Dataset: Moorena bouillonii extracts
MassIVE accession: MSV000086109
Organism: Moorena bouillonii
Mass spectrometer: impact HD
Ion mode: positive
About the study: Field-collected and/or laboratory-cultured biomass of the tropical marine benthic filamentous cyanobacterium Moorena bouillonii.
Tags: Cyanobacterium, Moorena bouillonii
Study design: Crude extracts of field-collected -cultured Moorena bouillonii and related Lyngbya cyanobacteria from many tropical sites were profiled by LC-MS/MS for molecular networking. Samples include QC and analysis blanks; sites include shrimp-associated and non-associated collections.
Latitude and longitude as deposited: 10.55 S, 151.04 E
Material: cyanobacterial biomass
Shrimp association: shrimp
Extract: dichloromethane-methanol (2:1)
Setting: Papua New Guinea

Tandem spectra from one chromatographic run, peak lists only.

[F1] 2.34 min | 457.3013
• (79.0218) 0.065
• (109.0726) 0.179
• (135.0545) 0.090
• (136.0505) 0.472
• (137.0674) 0.083
• (168.0800) 1.000
• (185.1078) 0.484
• (319.1917) 0.124
• (321.2085) 0.479
• (323.2222) 0.146

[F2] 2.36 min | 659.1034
• (264.0540) 0.108
• (382.0409) 0.089
• (452.1222) 1.000
• (453.1255) 0.270
• (454.1190) 0.317
• (455.1241) 0.066
• (623.1259) 0.748
• (624.1261) 0.247
• (625.1246) 0.318
• (659.1030) 0.205

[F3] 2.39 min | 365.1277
• (109.0709) 0.042
• (159.0939) 0.050
• (163.0570) 0.045
• (284.2789) 0.095
• (362.2262) 0.086
• (363.2384) 0.106
• (365.1263) 1.000

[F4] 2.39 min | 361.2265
• (105.0045) 0.132
• (105.0419) 0.045
• (163.0535) 0.104
• (359.2067) 0.032
• (361.2256) 1.000

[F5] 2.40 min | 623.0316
• (331.9439) 0.127
• (393.9629) 0.218
• (413.9716) 0.138
• (415.9666) 0.133
• (455.9825) 0.203
• (475.9898) 0.217
• (477.9848) 0.384
• (540.0042) 0.963
• (558.0151) 0.310
• (623.0320) 1.000

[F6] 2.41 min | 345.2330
• (105.0045) 0.735
• (107.0572) 1.000
• (119.0588) 0.916
• (121.0746) 0.755
• (133.0762) 0.919
• (145.0775) 0.955
• (147.0931) 0.555
• (157.0780) 0.533
• (159.0938) 0.777
• (187.1278) 0.571

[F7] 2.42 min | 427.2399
• (119.0593) 0.031
• (133.0770) 0.031
• (142.9132) 0.032
• (159.0956) 0.033
• (161.1114) 0.028
• (307.1990) 0.077
• (325.2025) 0.037
• (367.2166) 1.000
• (368.2186) 0.291
• (369.2271) 0.109

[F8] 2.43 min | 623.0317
• (331.9442) 0.113
• (393.9641) 0.225
• (413.9711) 0.133
• (415.9663) 0.112
• (455.9817) 0.181
• (475.9892) 0.214
• (477.9853) 0.362
• (540.0034) 0.953
• (558.0146) 0.294
• (623.0311) 1.000

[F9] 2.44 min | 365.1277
• (105.0048) 0.035
• (107.0585) 0.056
• (133.0749) 0.043
• (243.0854) 0.050
• (284.2823) 0.050
• (362.2259) 0.045
• (363.2341) 0.134
• (365.1274) 1.000

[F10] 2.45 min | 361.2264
• (105.0049) 0.138
• (106.0099) 0.023
• (145.0775) 0.019
• (163.0523) 0.089
• (249.0966) 0.040
• (361.2259) 1.000

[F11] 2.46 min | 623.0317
• (331.9436) 0.111
• (393.9641) 0.196
• (413.9711) 0.128
• (415.9666) 0.123
• (455.9819) 0.167
• (475.9899) 0.189
• (477.9856) 0.343
• (540.0042) 0.900
• (558.0151) 0.268
• (623.0318) 1.000

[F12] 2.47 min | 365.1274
• (107.0562) 0.038
• (119.0567) 0.065
• (243.0790) 0.047
• (284.2774) 0.045
• (362.2288) 0.065
• (365.1282) 1.000

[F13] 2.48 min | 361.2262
• (91.0231) 0.036
• (105.0050) 0.277
• (163.0542) 0.265
• (164.0562) 0.041
• (206.0969) 0.033
• (359.2100) 0.040
• (361.2269) 1.000

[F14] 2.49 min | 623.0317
• (393.9637) 0.184
• (413.9706) 0.110
• (415.9651) 0.097
• (455.9825) 0.156
• (475.9897) 0.185
• (477.9854) 0.305
• (540.0034) 0.844
• (541.0074) 0.093
• (558.0153) 0.264
• (623.0310) 1.000

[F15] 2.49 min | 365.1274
• (81.0366) 0.033
• (123.0536) 0.037
• (135.0580) 0.032
• (243.0853) 0.131
• (363.2392) 0.041
• (365.1273) 1.000

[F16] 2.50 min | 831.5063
• (367.2158) 1.000
• (368.2191) 0.263
• (369.2235) 0.030
• (427.2392) 0.547
• (428.2433) 0.147
• (429.2467) 0.024

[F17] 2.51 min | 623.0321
• (331.9439) 0.110
• (393.9637) 0.202
• (413.9702) 0.136
• (415.9663) 0.120
• (455.9830) 0.183
• (475.9898) 0.198
• (477.9846) 0.351
• (540.0035) 0.906
• (558.0153) 0.286
• (623.0318) 1.000

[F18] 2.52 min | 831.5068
• (367.2161) 1.000
• (368.2193) 0.244
• (369.2221) 0.030
• (427.2396) 0.561
• (428.2430) 0.157
• (429.2460) 0.023

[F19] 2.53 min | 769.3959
• (365.1274) 1.000
• (365.2220) 0.034
• (366.1311) 0.232
• (367.1357) 0.037
• (367.2159) 0.632
• (368.2183) 0.168
• (369.2214) 0.022
• (427.2391) 0.196
• (428.2450) 0.068

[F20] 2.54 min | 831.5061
• (367.2162) 1.000
• (368.2195) 0.242
• (369.2227) 0.033
• (427.2396) 0.552
• (428.2434) 0.148
• (429.2459) 0.026

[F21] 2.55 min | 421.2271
• (114.1003) 0.312
• (133.0753) 0.186
• (145.0783) 0.182
• (146.9577) 0.485
• (159.0951) 0.226
• (221.0375) 0.458
• (267.1962) 0.217
• (285.2083) 0.409
• (321.1325) 0.711
• (421.2273) 1.000

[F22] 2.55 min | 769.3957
• (363.2417) 0.039
• (365.1283) 1.000
• (365.2218) 0.050
• (366.1316) 0.201
• (367.1353) 0.026
• (367.2164) 0.610
• (368.2194) 0.159
• (369.2234) 0.037
• (427.2400) 0.205
• (428.2405) 0.047

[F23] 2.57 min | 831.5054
• (367.2160) 1.000
• (368.2194) 0.245
• (369.2225) 0.033
• (427.2395) 0.526
• (428.2432) 0.153
• (429.2453) 0.021

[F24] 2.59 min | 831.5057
• (367.2162) 1.000
• (368.2198) 0.246
• (369.2228) 0.032
• (427.2396) 0.503
• (428.2433) 0.160
• (429.2475) 0.022

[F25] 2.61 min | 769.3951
• (361.2234) 0.059
• (363.2449) 0.063
• (365.1270) 1.000
• (365.2207) 0.105
• (366.1300) 0.267
• (367.1351) 0.036
• (367.2164) 0.555
• (368.2202) 0.172
• (427.2393) 0.229
• (428.2418) 0.065

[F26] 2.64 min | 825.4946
• (307.1918) 0.046
• (321.1335) 0.028
• (367.2159) 1.000
• (368.2201) 0.039
• (421.2264) 0.452
• (422.2291) 0.087
• (424.2178) 0.041
• (427.2393) 0.315

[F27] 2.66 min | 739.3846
• (307.1916) 0.076
• (333.1922) 0.040
• (335.1145) 0.057
• (335.2059) 0.043
• (337.2267) 0.028
• (367.2157) 1.000
• (368.2203) 0.264
• (369.2231) 0.028
• (427.2392) 0.357
• (428.2434) 0.099

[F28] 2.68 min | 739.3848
• (307.1916) 0.135
• (308.1952) 0.031
• (333.1971) 0.020
• (335.1156) 0.049
• (367.2152) 1.000
• (368.2196) 0.255
• (369.2241) 0.036
• (427.2397) 0.329
• (428.2426) 0.091

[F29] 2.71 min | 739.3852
• (307.1932) 0.245
• (308.1943) 0.067
• (325.2048) 0.039
• (333.1935) 0.033
• (335.1168) 0.088
• (367.2154) 1.000
• (368.2208) 0.265
• (369.2218) 0.028
• (427.2391) 0.463
• (428.2415) 0.142

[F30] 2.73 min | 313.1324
• (91.0235) 1.000
• (92.0273) 0.106
• (93.0348) 0.024
• (109.0760) 0.036
• (120.9999) 0.027
• (121.0725) 0.023
• (149.0000) 0.936
• (150.0028) 0.082
• (151.0059) 0.024
• (265.1625) 0.029

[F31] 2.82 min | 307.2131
• (81.0369) 0.040
• (95.0562) 0.104
• (105.0426) 0.051
• (107.0563) 0.041
• (109.0721) 0.062
• (119.0591) 0.052
• (147.0924) 0.046
• (193.1023) 0.061
• (277.1675) 0.037
• (307.2136) 1.000

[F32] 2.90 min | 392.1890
• (98.0309) 0.017
• (120.0162) 0.033
• (138.0293) 0.027
• (148.9993) 0.053
• (226.0267) 0.018
• (241.2011) 0.010
• (268.1710) 0.021
• (300.0529) 0.015
• (356.2085) 0.029
• (392.1887) 1.000

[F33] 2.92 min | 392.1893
• (95.0564) 0.016
• (98.0305) 0.015
• (138.0270) 0.037
• (148.9998) 0.077
• (225.0287) 0.026
• (263.1502) 0.020
• (295.1274) 0.015
• (341.1888) 0.024
• (356.2118) 0.028
• (392.1893) 1.000

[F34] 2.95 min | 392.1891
• (98.0312) 0.025
• (105.0418) 0.016
• (120.0132) 0.036
• (121.0745) 0.016
• (138.0278) 0.058
• (148.9994) 0.118
• (224.0458) 0.015
• (268.1655) 0.021
• (356.2114) 0.030
• (392.1882) 1.000

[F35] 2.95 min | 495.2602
• (97.0354) 0.329
• (127.0067) 0.211
• (155.0040) 0.194
• (211.1152) 0.218
• (212.0677) 1.000
• (213.0709) 0.180
• (268.0975) 0.792
• (382.1717) 0.189
• (467.2641) 0.674
• (468.2673) 0.192

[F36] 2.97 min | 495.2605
• (97.0348) 0.347
• (127.0065) 0.254
• (129.0221) 0.139
• (155.0045) 0.219
• (211.1147) 0.208
• (212.0673) 1.000
• (268.0976) 0.752
• (382.1709) 0.163
• (467.2639) 0.624
• (468.2659) 0.171

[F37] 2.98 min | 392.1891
• (105.0423) 0.018
• (107.0563) 0.017
• (120.0153) 0.026
• (121.0734) 0.019
• (138.0290) 0.033
• (149.0004) 0.079
• (268.1649) 0.012
• (356.2107) 0.044
• (392.1887) 1.000

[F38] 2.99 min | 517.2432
• (308.0951) 0.026
• (318.0772) 0.012
• (336.0888) 0.046
• (337.0905) 0.012
• (403.1689) 0.015
• (431.1651) 0.076
• (432.1627) 0.016
• (489.2554) 0.016
• (515.3137) 0.016
• (517.2424) 1.000

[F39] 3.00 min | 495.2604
• (97.0350) 0.371
• (127.0063) 0.266
• (155.0048) 0.251
• (211.1151) 0.189
• (212.0678) 1.000
• (268.0978) 0.770
• (280.1349) 0.156
• (467.2640) 0.598
• (468.2678) 0.154
• (495.2596) 0.167

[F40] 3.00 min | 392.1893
• (98.0307) 0.042
• (148.9993) 0.162
• (263.1510) 0.026
• (327.1545) 0.023
• (356.2077) 0.042
• (392.1898) 1.000

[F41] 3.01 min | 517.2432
• (222.9994) 0.011
• (308.0912) 0.021
• (318.0777) 0.022
• (336.0871) 0.058
• (388.2385) 0.026
• (431.1690) 0.088
• (432.1627) 0.034
• (433.1692) 0.015
• (489.2475) 0.029
• (517.2432) 1.000

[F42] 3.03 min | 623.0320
• (331.9444) 0.126
• (393.9633) 0.230
• (413.9707) 0.143
• (415.9667) 0.135
• (455.9826) 0.204
• (475.9902) 0.223
• (477.9854) 0.383
• (540.0038) 0.938
• (558.0148) 0.327
• (623.0316) 1.000

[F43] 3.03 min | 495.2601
• (97.0350) 0.355
• (127.0062) 0.240
• (155.0046) 0.205
• (211.1149) 0.179
• (212.0672) 1.000
• (268.0972) 0.757
• (382.1727) 0.157
• (467.2639) 0.649
• (468.2674) 0.178
• (495.2589) 0.144

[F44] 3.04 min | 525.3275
• (209.0720) 0.094
• (235.0525) 0.010
• (306.1056) 0.010
• (319.1161) 0.010
• (339.2193) 0.076
• (340.2224) 0.018
• (382.2643) 0.010
• (428.2719) 0.135
• (429.2757) 0.037
• (525.3271) 1.000

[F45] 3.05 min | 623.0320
• (393.9637) 0.197
• (413.9706) 0.122
• (415.9659) 0.126
• (455.9825) 0.184
• (475.9895) 0.207
• (477.9854) 0.348
• (540.0042) 0.923
• (541.0060) 0.105
• (558.0145) 0.294
• (623.0316) 1.000

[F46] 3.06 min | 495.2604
• (97.0352) 0.371
• (113.0322) 0.258
• (127.0068) 0.231
• (155.0048) 0.234
• (212.0674) 1.000
• (268.0972) 0.769
• (382.1718) 0.180
• (467.2638) 0.636
• (468.2671) 0.188
• (495.2591) 0.193

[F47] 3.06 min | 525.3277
• (138.0274) 0.012
• (209.0719) 0.082
• (210.0728) 0.011
• (235.0544) 0.011
• (306.1076) 0.018
• (339.2199) 0.071
• (340.2210) 0.018
• (428.2715) 0.126
• (429.2780) 0.035
• (525.3273) 1.000

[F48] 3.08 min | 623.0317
• (331.9440) 0.121
• (393.9638) 0.229
• (413.9707) 0.141
• (415.9664) 0.125
• (455.9823) 0.188
• (475.9893) 0.204
• (477.9857) 0.364
• (540.0038) 0.943
• (558.0154) 0.308
• (623.0314) 1.000

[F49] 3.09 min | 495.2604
• (97.0349) 0.264
• (113.0321) 1.000
• (127.0065) 0.156
• (155.0041) 0.197
• (211.1144) 0.157
• (212.0675) 0.687
• (254.1973) 0.290
• (268.0979) 0.546
• (381.3044) 0.278
• (467.2648) 0.460

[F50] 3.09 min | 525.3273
• (112.0095) 0.014
• (209.0715) 0.108
• (306.1103) 0.014
• (319.1177) 0.014
• (339.2193) 0.065
• (340.2237) 0.013
• (382.2619) 0.011
• (428.2727) 0.126
• (429.2755) 0.025
• (525.3276) 1.000

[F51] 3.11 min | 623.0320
• (331.9436) 0.102
• (393.9635) 0.201
• (413.9703) 0.135
• (415.9669) 0.119
• (455.9827) 0.181
• (475.9894) 0.202
• (477.9856) 0.366
• (540.0040) 0.855
• (558.0154) 0.290
• (623.0314) 1.000

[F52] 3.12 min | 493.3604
• (100.0833) 0.076
• (113.0320) 1.000
• (114.0357) 0.069
• (212.0668) 0.083
• (236.1857) 0.135
• (254.1959) 0.287
• (316.2167) 0.145
• (334.2279) 0.110
• (381.3024) 0.280
• (382.3061) 0.096

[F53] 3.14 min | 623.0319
• (393.9639) 0.175
• (413.9711) 0.114
• (415.9657) 0.115
• (455.9832) 0.161
• (475.9891) 0.192
• (477.9853) 0.333
• (540.0041) 0.872
• (541.0059) 0.100
• (558.0149) 0.284
• (623.0316) 1.000

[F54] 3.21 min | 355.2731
• (91.0215) 0.007
• (93.0414) 0.007
• (109.0734) 0.005
• (119.0595) 0.007
• (121.0381) 0.022
• (165.0676) 0.009
• (353.2559) 0.195
• (355.2729) 1.000

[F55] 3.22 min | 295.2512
• (81.0380) 0.614
• (93.0401) 0.201
• (95.0555) 1.000
• (105.0407) 0.274
• (107.0570) 0.199
• (109.0731) 0.379
• (119.0590) 0.232
• (133.0750) 0.337
• (147.0932) 0.180
• (231.1950) 0.193

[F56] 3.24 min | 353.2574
• (121.0396) 0.007
• (123.0898) 0.007
• (305.1661) 0.006
• (323.1765) 0.016
• (324.1824) 0.007
• (332.7419) 0.006
• (341.1898) 0.035
• (342.1965) 0.018
• (343.2004) 0.007
• (353.2566) 1.000

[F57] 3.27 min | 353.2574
• (81.0393) 0.009
• (95.0557) 0.010
• (119.0589) 0.011
• (305.1681) 0.011
• (306.1697) 0.012
• (323.1771) 0.015
• (324.1819) 0.018
• (341.1891) 0.026
• (342.1926) 0.018
• (353.2568) 1.000

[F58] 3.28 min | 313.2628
• (81.0377) 0.467
• (83.0537) 0.157
• (93.0399) 0.114
• (95.0554) 1.000
• (97.0712) 0.127
• (107.0570) 0.118
• (109.0727) 0.458
• (123.0907) 0.190
• (133.0765) 0.137
• (239.2215) 0.248

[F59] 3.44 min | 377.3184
• (71.0528) 0.192
• (85.0700) 0.352
• (89.0288) 1.000
• (107.0434) 0.073
• (133.0400) 0.094
• (133.0601) 0.748
• (151.0729) 0.181
• (164.0847) 0.182
• (177.0912) 0.117
• (195.1041) 0.305

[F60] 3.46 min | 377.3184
• (71.0523) 0.143
• (85.0695) 0.395
• (89.0294) 1.000
• (107.0424) 0.095
• (133.0601) 0.741
• (151.0732) 0.141
• (164.0852) 0.099
• (177.0917) 0.248
• (195.1020) 0.245
• (375.2574) 0.139

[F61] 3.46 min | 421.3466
• (71.0526) 0.182
• (85.0703) 0.227
• (89.0289) 1.000
• (114.0997) 0.206
• (133.0604) 0.820
• (177.0915) 0.280
• (195.1022) 0.103
• (239.1335) 0.186
• (387.2091) 0.084
• (419.2665) 0.182

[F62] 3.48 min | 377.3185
• (71.0526) 0.271
• (85.0700) 0.291
• (89.0286) 1.000
• (133.0606) 0.702
• (151.0722) 0.103
• (177.0925) 0.182
• (195.1043) 0.372
• (230.1344) 0.075
• (374.2564) 0.146
• (375.2599) 0.353

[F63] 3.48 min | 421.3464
• (71.0520) 0.172
• (85.0696) 0.316
• (89.0290) 0.956
• (114.1005) 0.196
• (133.0605) 1.000
• (151.0722) 0.101
• (177.0924) 0.121
• (195.1044) 0.149
• (239.1344) 0.299
• (419.2716) 0.339

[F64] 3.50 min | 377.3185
• (71.0521) 0.301
• (85.0700) 0.380
• (89.0288) 1.000
• (90.0322) 0.100
• (107.0421) 0.079
• (133.0606) 0.702
• (177.0909) 0.240
• (195.1033) 0.314
• (374.2595) 0.187
• (375.2616) 0.839

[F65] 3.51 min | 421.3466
• (71.0523) 0.165
• (85.0699) 0.343
• (89.0286) 1.000
• (99.0864) 0.092
• (114.0991) 0.312
• (133.0608) 0.892
• (177.0921) 0.166
• (239.1321) 0.273
• (355.2710) 0.103
• (419.2690) 0.283

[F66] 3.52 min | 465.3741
• (71.0523) 0.137
• (83.0530) 0.095
• (85.0701) 0.272
• (89.0287) 1.000
• (133.0613) 0.893
• (151.0737) 0.094
• (177.0913) 0.394
• (283.1665) 0.141
• (389.2456) 0.100
• (463.2968) 0.273

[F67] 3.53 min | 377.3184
• (71.0517) 0.210
• (85.0701) 0.231
• (89.0289) 0.931
• (107.0416) 0.076
• (127.1230) 0.058
• (133.0598) 0.544
• (134.0637) 0.049
• (195.1030) 0.210
• (374.2591) 0.225
• (375.2615) 1.000

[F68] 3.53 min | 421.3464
• (71.0527) 0.075
• (85.0697) 0.226
• (89.0284) 1.000
• (114.1017) 0.291
• (133.0611) 0.905
• (134.0646) 0.083
• (177.0944) 0.199
• (195.1025) 0.085
• (239.1357) 0.172
• (419.2730) 0.186

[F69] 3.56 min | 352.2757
• (83.0534) 0.360
• (98.0305) 0.688
• (107.0574) 0.172
• (111.0893) 0.130
• (112.0843) 0.420
• (116.0432) 0.703
• (121.0754) 0.129
• (140.0826) 1.000
• (158.0951) 0.815
• (352.2750) 0.502

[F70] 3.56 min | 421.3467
• (71.0510) 0.103
• (85.0701) 0.220
• (89.0289) 1.000
• (114.0990) 0.374
• (133.0611) 0.806
• (134.0637) 0.158
• (177.0914) 0.257
• (204.9955) 0.103
• (239.1346) 0.248
• (419.2726) 0.408

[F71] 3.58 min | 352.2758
• (83.0535) 0.318
• (98.0305) 0.776
• (107.0570) 0.182
• (111.0894) 0.234
• (112.0843) 0.289
• (116.0431) 1.000
• (140.0824) 0.608
• (158.0950) 0.471
• (163.1258) 0.175
• (352.2755) 0.695

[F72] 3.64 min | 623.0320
• (393.9635) 0.207
• (413.9702) 0.113
• (415.9669) 0.119
• (455.9838) 0.174
• (475.9901) 0.199
• (477.9858) 0.354
• (540.0044) 0.852
• (541.0062) 0.096
• (558.0163) 0.280
• (623.0320) 1.000

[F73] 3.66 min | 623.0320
• (331.9435) 0.113
• (393.9636) 0.212
• (413.9711) 0.154
• (415.9665) 0.122
• (455.9826) 0.203
• (475.9899) 0.225
• (477.9853) 0.375
• (540.0038) 0.894
• (558.0155) 0.303
• (623.0320) 1.000

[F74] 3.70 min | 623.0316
• (331.9437) 0.100
• (393.9634) 0.187
• (413.9710) 0.123
• (415.9662) 0.110
• (455.9829) 0.168
• (475.9897) 0.186
• (477.9860) 0.314
• (540.0043) 0.839
• (558.0156) 0.276
• (623.0314) 1.000

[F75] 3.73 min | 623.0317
• (393.9632) 0.193
• (413.9702) 0.117
• (415.9664) 0.114
• (455.9829) 0.170
• (475.9904) 0.189
• (477.9850) 0.333
• (540.0035) 0.897
• (541.0063) 0.101
• (558.0152) 0.284
• (623.0317) 1.000

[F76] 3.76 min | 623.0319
• (393.9641) 0.164
• (413.9709) 0.120
• (415.9666) 0.109
• (455.9838) 0.167
• (475.9894) 0.188
• (477.9849) 0.311
• (540.0037) 0.878
• (541.0069) 0.096
• (558.0150) 0.275
• (623.0316) 1.000

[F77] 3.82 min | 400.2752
• (206.0959) 0.012
• (400.2754) 1.000

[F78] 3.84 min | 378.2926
• (107.0570) 0.084
• (121.0747) 0.090
• (135.0557) 0.113
• (138.1032) 0.262
• (166.1008) 0.894
• (167.1039) 0.081
• (177.1421) 0.064
• (184.1133) 1.000
• (185.1164) 0.095
• (378.2917) 0.157

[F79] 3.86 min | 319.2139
• (91.0250) 0.039
• (105.0416) 0.102
• (106.0453) 0.046
• (117.0424) 0.022
• (119.0574) 0.028
• (121.0743) 0.025
• (131.0611) 0.027
• (133.0784) 0.026
• (219.1563) 0.055
• (319.2134) 1.000

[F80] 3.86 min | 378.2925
• (107.0569) 0.081
• (121.0744) 0.083
• (135.0553) 0.102
• (138.1032) 0.269
• (166.1010) 0.885
• (167.1043) 0.088
• (177.1434) 0.068
• (184.1130) 1.000
• (185.1166) 0.102
• (378.2924) 0.174

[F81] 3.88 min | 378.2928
• (107.0571) 0.091
• (121.0742) 0.097
• (135.0553) 0.111
• (138.1033) 0.259
• (166.1009) 0.884
• (167.1043) 0.076
• (177.1429) 0.067
• (184.1130) 1.000
• (185.1161) 0.100
• (378.2924) 0.161

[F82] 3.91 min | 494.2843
• (205.0519) 0.041
• (265.0781) 0.061
• (371.2487) 0.051
• (372.2393) 0.118
• (373.2429) 0.067
• (412.2770) 0.228
• (413.2826) 0.069
• (434.2608) 1.000
• (435.2644) 0.318
• (494.2840) 0.858

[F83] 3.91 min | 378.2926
• (107.0575) 0.077
• (121.0743) 0.078
• (135.0556) 0.115
• (138.1030) 0.241
• (166.1008) 0.875
• (167.1040) 0.095
• (177.1426) 0.063
• (184.1132) 1.000
• (185.1162) 0.108
• (378.2923) 0.174

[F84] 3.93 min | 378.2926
• (107.0571) 0.100
• (109.0727) 0.067
• (121.0744) 0.094
• (135.0555) 0.111
• (138.1032) 0.294
• (166.1008) 0.902
• (167.1044) 0.085
• (184.1133) 1.000
• (185.1162) 0.091
• (378.2919) 0.179

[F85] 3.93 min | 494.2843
• (265.0774) 0.049
• (371.2459) 0.094
• (372.2407) 0.204
• (373.2438) 0.119
• (412.2782) 0.206
• (413.2821) 0.101
• (434.2603) 1.000
• (435.2638) 0.350
• (491.2974) 0.078
• (494.2844) 0.785

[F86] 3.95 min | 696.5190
• (400.2752) 1.000
• (401.2782) 0.258
• (402.2825) 0.035
• (439.2246) 0.044

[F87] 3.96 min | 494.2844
• (183.0681) 0.055
• (205.0527) 0.059
• (371.2475) 0.072
• (372.2422) 0.143
• (373.2426) 0.094
• (412.2776) 0.245
• (413.2805) 0.079
• (434.2608) 1.000
• (435.2643) 0.319
• (494.2837) 0.841

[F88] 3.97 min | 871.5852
• (400.2758) 1.000
• (401.2788) 0.255
• (402.2810) 0.039
• (434.2616) 0.060
• (494.2836) 0.291
• (495.2870) 0.081

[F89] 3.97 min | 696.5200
• (279.1432) 0.073
• (319.2160) 0.020
• (400.2753) 1.000
• (401.2791) 0.233
• (402.2838) 0.035
• (439.2262) 0.252
• (440.2274) 0.058
• (521.3080) 0.027

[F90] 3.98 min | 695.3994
• (265.1267) 0.015
• (279.1432) 0.052
• (400.2754) 0.242
• (401.2783) 0.060
• (439.2249) 0.156
• (440.2288) 0.034
• (521.3060) 0.019
• (522.3094) 0.008
• (692.5011) 0.022
• (695.3992) 1.000

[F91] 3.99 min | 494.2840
• (133.0631) 0.083
• (177.0922) 0.070
• (372.2410) 0.085
• (412.2766) 0.239
• (413.2816) 0.096
• (434.2608) 1.000
• (435.2647) 0.325
• (491.2937) 0.238
• (492.3012) 0.129
• (494.2837) 0.909

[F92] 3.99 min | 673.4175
• (99.0149) 0.241
• (111.0157) 0.380
• (115.0478) 0.264
• (137.1076) 0.236
• (143.0461) 1.000
• (161.1098) 0.248
• (207.1199) 0.277
• (221.1364) 0.350
• (225.1320) 0.320
• (257.1596) 0.196

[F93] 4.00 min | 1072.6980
• (398.2589) 0.058
• (400.2757) 0.938
• (401.2798) 0.229
• (402.2816) 0.041
• (695.4001) 1.000
• (696.4039) 0.375
• (697.4056) 0.083

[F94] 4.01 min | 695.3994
• (265.1270) 0.011
• (279.1437) 0.049
• (280.1476) 0.006
• (400.2755) 0.011
• (439.2253) 0.160
• (440.2286) 0.039
• (521.3069) 0.022
• (692.5019) 0.021
• (693.5063) 0.006
• (695.3990) 1.000

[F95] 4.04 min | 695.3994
• (265.1277) 0.009
• (279.1440) 0.043
• (280.1474) 0.007
• (439.2256) 0.167
• (440.2283) 0.035
• (521.3060) 0.025
• (691.5028) 0.011
• (692.5021) 0.042
• (693.5064) 0.012
• (695.3992) 1.000

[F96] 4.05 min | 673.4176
• (99.0146) 0.286
• (111.0158) 0.360
• (115.0475) 0.361
• (137.1075) 0.298
• (143.0463) 1.000
• (161.1098) 0.271
• (175.0764) 0.221
• (207.1204) 0.268
• (221.1369) 0.308
• (225.1320) 0.404

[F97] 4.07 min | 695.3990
• (265.1277) 0.011
• (279.1441) 0.044
• (280.1483) 0.008
• (439.2246) 0.161
• (440.2288) 0.035
• (521.3065) 0.020
• (522.3082) 0.009
• (692.5014) 0.047
• (693.5009) 0.011
• (695.3988) 1.000

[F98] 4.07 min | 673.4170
• (99.0147) 0.300
• (111.0165) 0.379
• (115.0477) 0.381
• (137.1075) 0.260
• (143.0458) 1.000
• (161.1109) 0.264
• (165.1056) 0.200
• (207.1197) 0.278
• (221.1379) 0.317
• (225.1318) 0.283

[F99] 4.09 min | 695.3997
• (265.1277) 0.012
• (279.1433) 0.051
• (280.1490) 0.009
• (439.2256) 0.160
• (440.2278) 0.033
• (521.3044) 0.025
• (691.4975) 0.019
• (692.5016) 0.087
• (693.4983) 0.022
• (695.3992) 1.000

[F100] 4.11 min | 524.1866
• (368.2270) 0.560
• (369.2309) 0.147
• (370.2241) 0.158
• (404.2049) 1.000
• (405.2076) 0.240
• (406.2026) 0.615
• (407.2056) 0.152
• (450.2323) 0.137
• (486.2104) 0.189
• (488.2092) 0.130
